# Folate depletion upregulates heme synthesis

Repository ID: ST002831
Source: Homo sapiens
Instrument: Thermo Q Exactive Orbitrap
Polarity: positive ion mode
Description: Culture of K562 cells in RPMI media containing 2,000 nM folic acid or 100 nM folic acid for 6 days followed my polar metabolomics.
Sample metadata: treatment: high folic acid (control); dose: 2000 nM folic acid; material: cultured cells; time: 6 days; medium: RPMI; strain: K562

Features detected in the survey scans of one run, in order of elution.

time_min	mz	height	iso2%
11.10	620.450	1.8e5	-
11.10	426.992	1.6e5	-
11.10	398.169	1.3e5	-
11.10	205.155	1.1e5	-
11.14	709.649	1.2e6	-
11.14	231.011	1.1e6	-
11.14	191.067	7.4e5	-
11.14	621.820	6.6e5	-
11.14	827.756	4.2e5	-
11.14	421.109	3.8e5	-
11.14	993.707	2.6e5	-
11.14	713.077	1.6e5	-
11.14	340.088	1.4e5	-
11.14	246.985	1.0e5	-
11.14	257.008	1.0e5	-
11.17	828.090	1.4e6	-
11.17	372.545	1.3e6	-
11.17	710.508	1.2e6	-
11.17	744.083	1.0e6	-
11.17	828.424	9.9e5	-
11.17	827.923	8.8e5	-
11.17	305.062	6.0e5	-
11.17	149.056	3.4e5	-
11.17	314.098	2.6e5	-
11.17	538.085	2.1e5	-
11.17	993.908	2.0e5	-
11.17	509.119	2.0e5	-
11.17	993.306	2.0e5	-
11.17	529.989	1.8e5	-
11.17	172.061	1.8e5	-
11.17	994.108	1.8e5	-
11.17	343.040	1.7e5	-
11.17	364.066	1.4e5	-
11.17	78.897	1.3e5	-
11.17	398.033	1.3e5	-
11.17	527.130	1.3e5	-
11.17	78.881	1.3e5	-
11.17	318.093	1.1e5	-
11.17	160.024	1.1e5	-
11.21	177.051	1.5e6	-
11.21	301.067	3.7e5	-
11.21	993.507	3.6e5	-
11.21	289.114	2.6e5	-
11.21	706.369	2.0e5	-
11.21	116.034	1.9e5	-
11.21	266.088	1.3e5	-
11.21	319.161	1.1e5	-
11.25	134.045	5.9e5	-
11.25	621.946	4.6e5	-
11.25	158.045	3.7e5	-
11.25	457.109	3.4e5	-
11.25	159.040	1.2e5	-
11.28	631.171	9.6e5	-
11.28	343.054	9.1e5	-
11.28	261.037	7.0e5	-
11.28	287.087	5.6e5	-
11.28	408.162	4.8e5	-
11.28	199.033	4.6e5	-
11.28	828.925	2.3e5	-
11.28	452.152	2.1e5	-
11.28	184.082	1.9e5	-
11.28	269.077	1.8e5	-
11.28	415.099	1.8e5	-
11.28	316.078	1.7e5	-
11.28	241.082	1.5e5	-
11.32	127.039	1.2e6	-
11.32	283.019	9.8e5	-
11.32	225.016	9.5e5	-
11.32	207.006	5.8e5	-
11.32	98.984	4.8e5	-
11.32	623.694	4.7e5	-
11.32	623.820	3.2e5	-
11.32	278.064	2.9e5	-
11.32	299.051	2.6e5	-
11.32	197.092	1.9e5	-
11.32	333.058	1.9e5	-
11.32	679.205	1.8e5	-
11.32	996.706	1.5e5	-
11.32	996.907	1.5e5	-
11.32	298.053	1.4e5	-
11.32	710.794	1.3e5	-
11.32	245.077	1.1e5	-
11.35	712.220	1.5e6	-
11.35	187.000	1.4e6	-
11.35	712.077	1.4e6	-
11.35	243.026	1.1e6	-
11.35	712.506	1.1e6	-
11.35	140.995	8.1e5	-
11.35	712.650	8.0e5	-
11.35	330.093	5.1e5	-
11.35	830.590	5.0e5	-
11.35	830.756	4.9e5	-
11.35	712.793	4.3e5	-
11.35	449.078	3.6e5	-
11.35	243.073	3.5e5	-
11.35	712.935	3.4e5	-
11.35	208.982	3.3e5	-
11.35	362.119	3.3e5	-
11.35	623.068	3.1e5	-
11.35	380.083	2.7e5	-
11.35	257.077	2.4e5	-
11.35	406.062	2.4e5	-
11.35	244.093	1.4e5	-
11.35	537.100	1.2e5	-
11.35	321.093	1.2e5	-
11.35	110.035	1.2e5	-
11.35	417.162	1.1e5	-
11.35	203.184	1.1e5	-
11.35	329.085	1.0e5	-
11.39	404.026	4.1e5	-
11.39	364.128	1.7e5	-
11.39	830.422	1.5e5	-
11.39	281.099	1.3e5	-
11.39	442.147	1.1e5	-
11.43	623.319	1.1e6	-
11.43	623.444	1.1e6	-
11.43	623.193	9.4e5	-
11.43	623.569	7.5e5	-
11.43	157.025	5.5e5	-
11.43	746.099	3.2e5	-
11.43	623.945	2.0e5	-
11.43	121.003	1.8e5	-
11.43	292.066	1.6e5	-
11.43	410.094	1.3e5	-
11.46	831.090	3.4e5	-
11.46	263.087	3.1e5	-
11.46	314.049	1.5e5	-
11.46	374.156	1.5e5	-
11.46	271.056	1.5e5	-
11.46	139.014	1.5e5	-
11.46	437.097	1.2e5	-
11.46	313.064	1.1e5	-
11.50	484.277	7.7e5	-
11.50	711.934	4.3e5	-
11.50	181.009	1.6e5	-
11.50	262.139	1.4e5	-
11.54	290.146	9.8e5	-
11.54	139.087	6.4e5	-
11.54	323.069	4.1e5	-
11.54	309.129	2.6e5	-
11.54	360.140	1.7e5	-
11.54	330.043	1.5e5	-
11.54	278.098	1.5e5	-
11.54	325.088	1.3e5	-
11.57	645.132	1.8e5	-
11.61	362.063	6.3e5	-
11.61	175.144	2.3e5	-
11.61	308.109	1.3e5	-
11.65	351.067	1.2e6	-
11.65	290.098	4.2e5	-
11.65	329.059	1.4e5	-
11.65	322.070	1.2e5	-
11.65	211.039	1.0e5	-
11.68	234.077	4.5e5	-
11.68	467.997	2.0e5	-
11.68	330.073	1.9e5	-
11.68	206.055	1.7e5	-
11.68	250.051	1.1e5	-
11.68	349.088	1.0e5	-
11.68	143.082	1.0e5	-
11.72	238.038	9.1e5	-
11.72	188.176	6.1e5	-
11.72	129.139	2.5e5	-
11.72	158.165	2.2e5	-
11.72	713.363	1.3e5	-
11.72	652.110	1.3e5	-
11.72	184.082	1.2e5	-
11.72	399.145	1.2e5	-
11.72	72.081	1.1e5	-
11.75	146.165	1.3e6	-
11.75	168.990	3.0e5	-
11.75	494.108	2.5e5	-
11.75	657.124	2.4e5	-
11.75	150.979	2.2e5	-
11.79	277.103	1.5e6	-
11.79	203.151	8.1e5	-
11.79	259.092	5.5e5	-
11.79	651.107	5.1e5	-
11.79	231.044	5.1e5	-
11.79	326.057	3.1e5	-
11.79	226.180	2.0e5	-
11.79	454.097	1.8e5	-
11.79	307.102	1.7e5	-
11.79	355.074	1.6e5	-
11.79	185.038	1.4e5	-
11.79	307.060	1.1e5	-
11.79	214.099	1.1e5	-
11.79	621.945	1.1e5	-
11.83	484.117	8.0e5	-
11.83	285.072	4.9e5	-
11.83	164.128	2.7e5	-
11.83	275.567	2.4e5	-
11.83	827.755	2.1e5	-
11.83	344.181	1.9e5	-
11.83	590.090	1.8e5	-
11.83	298.570	1.7e5	-
11.83	277.180	1.2e5	-
11.83	713.076	1.0e5	-
11.86	180.087	5.3e5	-
11.86	385.134	1.6e5	-
